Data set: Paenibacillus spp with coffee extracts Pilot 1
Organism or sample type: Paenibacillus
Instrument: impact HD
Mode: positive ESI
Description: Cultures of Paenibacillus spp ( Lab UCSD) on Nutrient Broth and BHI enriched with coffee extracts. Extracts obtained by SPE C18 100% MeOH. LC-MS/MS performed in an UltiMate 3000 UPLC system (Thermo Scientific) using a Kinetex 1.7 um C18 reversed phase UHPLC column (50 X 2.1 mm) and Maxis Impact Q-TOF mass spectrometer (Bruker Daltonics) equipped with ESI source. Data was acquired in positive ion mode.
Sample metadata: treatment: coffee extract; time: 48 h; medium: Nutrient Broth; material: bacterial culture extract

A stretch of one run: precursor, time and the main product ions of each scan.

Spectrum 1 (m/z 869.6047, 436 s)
869.6036:100 866.5947:46 782.2885:36 855.3414:35 866.3493:27 866.8405:27 855.0865:24 867.0966:22 855.5850:22 855.8330:16 830.0740:14 782.7945:13 866.0919:13 854.8411:12 854.5853:12 254.9701:11 797.0576:11 867.6058:11 811.3149:11 796.8043:11 833.3158:11 782.5372:10 808.0604:10 819.0681:10 822.8134:10 807.8033:10 833.5721:9 532.0150:9

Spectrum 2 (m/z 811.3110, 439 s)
808.0580:100 797.0491:85 796.7957:84 811.3088:83 807.8046:80 808.3082:71 797.3020:60 808.5562:44 807.5551:42 796.5503:41 797.5536:34 782.2921:30 793.2974:22 782.5406:21 782.0347:19 782.7880:18 793.8039:16 808.8070:14 797.8040:13 783.0496:12 240.9534:11 809.4564:10 438.2885:9 794.0406:9 809.5417:8 809.3385:8 808.1409:8 512.6758:8

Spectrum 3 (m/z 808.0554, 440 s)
808.0570:100 796.5516:71 796.7974:59 793.5423:38 797.0515:31 797.3036:31 793.3018:22 782.5322:19 793.1373:18 254.9652:16 805.5500:15 805.9496:14 435.2783:13 794.3346:13 775.2805:12 805.3455:12 792.7373:12 738.5437:12 753.5086:12 782.2897:11 793.7962:11 771.1152:11 554.3694:11 214.9521:11 767.7727:10 798.3400:10 724.4984:10 351.2097:10

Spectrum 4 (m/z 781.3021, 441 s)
435.2787:100 116.1169:80 670.4537:78 739.0084:73 473.9825:64 738.7557:62 254.9693:54 512.6704:52 738.4998:52 764.5248:48 778.5233:48 777.5313:48 496.3270:46 583.4011:45 670.9528:45 467.3002:45 474.3037:45 214.9485:42 554.3754:42 767.5336:42 513.0062:41 641.4291:41 699.4753:38 779.5421:37 493.6573:37 778.3333:37 396.9152:36 612.9132:34

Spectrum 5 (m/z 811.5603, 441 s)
808.0560:100 796.7999:100 797.0522:97 808.3103:97 807.8059:97 811.5582:93 796.5503:69 797.3026:60 808.5583:49 782.5367:41 782.2891:39 797.5493:35 808.8059:26 793.5491:24 793.2966:22 793.7984:22 782.0397:20 782.7958:18 797.8033:17 496.3233:15 807.5548:14 793.0413:14 809.4517:12 798.0576:11 641.4319:10 764.5192:9 808.9689:9 214.9498:9

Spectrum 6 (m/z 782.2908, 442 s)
782.2902:100 409.2624:3 525.3478:3 739.0057:3 467.3008:3 738.7541:3 701.4279:2 779.9247:2 435.2815:2 474.3116:2 438.7815:2 612.4153:2 729.0021:2 583.3998:2 779.7192:2 380.2367:2 473.9803:2 612.9152:2 532.0179:2 699.4720:2 583.8936:2 513.0092:2 641.4369:2 670.4485:2 228.9700:2 429.2750:2 771.3083:1 532.6882:1

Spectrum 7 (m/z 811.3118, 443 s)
796.8021:100 797.0508:99 807.8052:87 811.3087:75 808.0607:71 808.3072:65 797.3010:64 796.5522:44 807.5580:43 808.5572:36 797.5552:30 782.5350:30 782.2844:30 793.5456:24 793.3029:21 782.0316:19 809.5345:16 808.8071:15 797.8016:15 783.0383:13 793.8038:13 782.7903:12 796.3068:10 809.1381:10 793.0503:8 809.3295:8 809.0590:8 739.0068:8

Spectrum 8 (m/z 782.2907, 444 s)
782.2897:100 583.3937:4 493.3250:4 641.4335:3 532.0218:2 473.9749:2 738.5023:2 739.0082:2 554.3687:2 612.4095:2 415.9315:2 493.6588:2 380.2378:2 764.5294:2 409.2601:2 670.4501:2 779.5369:2 670.9552:2 779.7245:2 738.7529:2 554.8666:2 764.2769:2 435.2804:2 728.9932:2 351.2164:2 467.3071:2 779.0179:1 767.5244:1

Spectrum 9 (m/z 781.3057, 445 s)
738.7583:100 738.5138:54 493.3241:45 739.0054:42 409.7666:40 612.4299:39 116.1163:39 244.1507:38 467.3085:37 699.9802:35 409.2584:35 496.3296:34 438.2855:33 764.5204:32 641.4388:31 467.8014:30 551.7024:30 380.2368:30 493.6663:30 778.5336:29 612.9201:28 670.9613:28 513.0080:27 447.2858:27 779.5345:26 779.0440:25 512.6716:25 779.3270:25

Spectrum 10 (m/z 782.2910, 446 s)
782.2906:100 779.7169:3 738.7567:3 496.3292:3 438.2813:3 409.2601:3 474.3189:2 729.0033:2 467.3014:2 739.0148:2 380.2353:2 738.5062:2 779.5382:2 496.8280:2 699.4780:2 525.3461:2 551.3695:2 612.4108:2 679.4656:2 415.9372:2 641.9304:2 699.9849:2 780.3275:2 554.3718:2 435.2865:2 778.3573:2 493.3253:2 612.9091:2

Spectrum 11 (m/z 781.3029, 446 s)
415.9287:100 739.0059:100 641.9333:99 496.3283:95 670.4560:95 554.3710:85 612.4111:83 779.5184:80 454.9644:74 739.2595:70 493.3293:68 532.0264:66 738.7614:66 764.5331:62 739.7635:61 474.3158:59 641.4371:59 779.7307:57 409.2625:56 753.2956:56 670.9585:55 738.5098:55 467.3092:54 778.7816:52 764.7712:51 435.2826:51 525.8525:51

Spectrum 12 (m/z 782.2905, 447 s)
782.2895:100 699.4843:4 525.3491:4 738.7578:3 496.3268:3 409.2603:2 554.3729:2 641.9355:2 739.0193:2 612.4169:2 438.2779:2 554.8680:2 467.3037:2 474.3094:2 779.5256:2 779.7302:2 493.3220:2 779.9186:2 739.5064:2 612.9139:2 738.5087:2 415.9320:2 409.7618:2 724.2429:2 778.7822:1 532.0148:1 583.3977:1 729.0017:1

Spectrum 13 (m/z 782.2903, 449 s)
782.2896:100 473.9762:4 738.5073:3 467.3088:3 525.3461:3 612.4106:2 493.3245:2 779.5181:2 493.6597:2 739.0145:2 474.3137:2 409.2583:2 416.2655:2 438.2761:2 737.5049:2 670.9515:2 554.3696:2 757.5176:2 764.2758:2 467.8049:2 780.5167:2 738.7573:2 670.4579:2 778.7887:2 377.2304:1 641.9355:1 571.0522:1 779.9278:1

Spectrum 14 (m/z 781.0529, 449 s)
738.7581:100 496.3271:69 525.3510:52 739.0132:49 641.4329:44 493.3230:44 739.2686:44 670.4575:39 739.5112:39 764.5269:39 612.4134:39 738.5095:38 779.5358:37 416.2700:36 612.9131:36 554.3662:35 551.7040:35 467.2988:34 438.2825:33 447.2881:32 583.8941:31 760.7745:30 771.5131:30 761.2726:30 723.9979:30 380.2377:29 525.8458:28 770.7289:28

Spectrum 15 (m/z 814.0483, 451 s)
811.5595:100 811.3134:96 796.7998:83 811.8128:72 797.0503:71 796.5488:57 797.2980:51 811.0613:50 782.2918:47 812.0668:41 782.5373:39 782.7961:34 797.5549:32 782.0390:25 812.3151:18 793.5459:16 797.7994:13 783.0449:13 793.2963:10 798.0603:8 240.9520:6 810.7934:6 793.7908:6 519.2555:6 810.7371:5 781.5430:5 783.2907:5 793.0519:4

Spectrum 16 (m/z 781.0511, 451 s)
739.0038:100 554.3696:92 525.3480:91 438.2809:89 409.2596:88 612.4193:84 435.2769:83 738.7663:81 641.4382:80 583.3900:71 670.4537:71 738.5024:66 513.3394:62 779.0316:61 467.8095:60 778.7928:56 513.0027:56 779.5222:55 737.5147:53 739.2618:50 768.0188:50 496.8202:50 779.1262:50 670.9532:49 313.1866:49 116.1164:47 455.2955:47 767.5364:47

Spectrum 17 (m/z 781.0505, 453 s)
738.7610:100 739.0057:92 525.3466:77 583.3890:72 764.5208:58 612.9089:56 512.6687:55 641.4310:55 467.3058:53 738.4960:51 728.4973:49 496.3246:47 493.6552:46 760.5184:46 554.3633:45 778.5296:42 779.5087:41 583.8969:40 455.2956:39 670.4469:38 415.9324:38 764.9197:37 724.4963:36 764.2955:36 739.2653:36 570.7179:34 642.4369:34 739.5059:34

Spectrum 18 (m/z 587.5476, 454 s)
587.5469:100 519.2582:13 520.2603:4 585.5389:1 90.9481:1 184.8685:1 186.9739:1 172.9602:1 104.9645:1 176.0453:1 585.4722:1 521.2584:1 214.9483:1 254.9693:1 237.0934:1 584.8926:1 160.9944:1 176.9963:1

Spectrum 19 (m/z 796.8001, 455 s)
796.8010:100 782.5381:73 782.2914:69 782.7887:45 782.0394:34 783.0432:21 793.5501:19 793.3021:15 793.8012:9 783.2905:7 793.0497:6 793.7427:6 794.5400:5 793.3585:5 794.0468:4 783.5455:3 794.3254:3 794.1361:3 454.9568:3 793.1469:3 473.9697:3 699.4741:3 794.7542:3 435.2817:3 583.3892:3 415.9350:3 228.9680:2 782.7230:2

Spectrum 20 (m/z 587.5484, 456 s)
587.5483:100 519.2570:16 520.2613:5 172.9598:2 104.9634:2 521.2661:1 175.0149:1 186.9780:1 268.9831:1 214.9516:1 217.0644:1 254.9672:1 132.9621:1 200.9345:1 64.9421:1

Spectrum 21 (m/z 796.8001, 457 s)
796.8010:100 782.2898:72 782.5404:60 782.7904:42 782.0408:34 783.0471:19 793.5500:14 793.2990:10 793.0447:9 793.7925:7 783.2930:7 793.9399:4 496.3303:4 753.5276:4 794.1384:4 438.2783:4 793.1607:3 783.5392:3 794.3130:3 551.7057:3 409.2608:3 792.9419:3 525.3481:3 647.3657:3 781.3344:3 794.5265:3 670.4570:3 795.1375:3

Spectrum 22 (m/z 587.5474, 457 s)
587.5465:100 519.2563:17 520.2639:5 104.9646:2 585.5465:2 521.2636:2 176.0432:2 90.9467:1 172.9581:1 186.9759:1 176.9921:1 214.9505:1 156.9681:1 64.9424:1 240.9556:1 184.8695:1 339.1422:1

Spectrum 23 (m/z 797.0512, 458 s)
797.0527:100 782.2897:71 782.5413:65 782.7880:41 782.0384:41 783.0436:28 793.2974:12 783.2951:12 793.7963:10 793.5441:7 794.0435:5 493.3236:4 793.9470:4 647.3684:4 793.7427:4 612.4096:4 779.9146:4 571.0511:3 438.2790:3 795.5469:3 794.5470:3 583.3928:3 793.3500:3 738.7495:3 794.3091:3 794.7327:3 532.0218:3 351.2145:3

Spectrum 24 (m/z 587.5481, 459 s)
587.5480:100 519.2576:21 520.2596:10 172.9596:4 186.9756:3 184.8706:2 176.0446:2 104.9623:2 585.5315:2 128.9289:1 228.9622:1 176.9921:1 521.2581:1 214.9524:1 371.1557:1 200.9337:1

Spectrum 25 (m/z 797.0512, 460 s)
797.0529:100 782.2904:65 782.5409:63 782.7911:45 782.0379:36 783.0424:24 793.5510:11 783.2964:11 793.2985:10 793.8012:7 793.9401:6 783.5428:5 473.9742:5 647.3640:5 794.1586:5 738.5054:4 513.0060:4 795.5366:4 438.2812:4 739.0072:4 753.5159:4 753.2709:4 793.1437:3 794.3223:3 794.5327:3 782.9284:3 699.4767:3 493.6545:3

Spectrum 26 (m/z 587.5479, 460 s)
587.5475:100 519.2590:22 520.2630:8 104.9639:4 585.5213:2 184.8682:2 437.1879:2 176.0470:2 90.9488:2 186.9740:1 214.9533:1 254.9694:1 132.9631:1 172.9574:1 193.0650:1 521.2536:1 585.4730:1 64.9452:1 175.0147:1

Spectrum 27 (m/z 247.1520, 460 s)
124.0604:100 148.0638:16 165.0924:13 83.0287:4 166.9868:4 193.0682:3 189.0930:3

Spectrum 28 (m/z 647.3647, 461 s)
647.3652:100 214.9543:4 104.9635:4 644.6074:2 172.9587:2 186.9732:2 200.9333:2 184.8687:2 240.9555:1 509.0102:1 554.3605:1 645.3557:1 209.9267:1 587.5167:1

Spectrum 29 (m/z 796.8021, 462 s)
796.8006:100 782.2911:73 782.5416:70 782.7926:38 782.0363:34 793.5457:21 783.0381:18 793.7967:12 793.3016:11 647.3626:9 793.1445:6 783.2914:6 739.0104:4 753.2700:4 794.3298:4 793.0502:4 793.9452:3 753.5219:3 583.3958:3 254.9688:3 794.0344:3 783.5435:3 794.5425:3 641.4360:3 493.3294:3 648.3660:3 380.2335:3 793.4349:3

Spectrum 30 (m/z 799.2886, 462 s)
796.8013:100 797.0514:93 797.3021:73 796.5500:69 782.2891:51 782.5410:48 797.5532:41 782.0389:32 782.7905:29 783.0447:14 783.3004:9 647.3658:6 783.5387:5 796.3024:4 648.3656:3
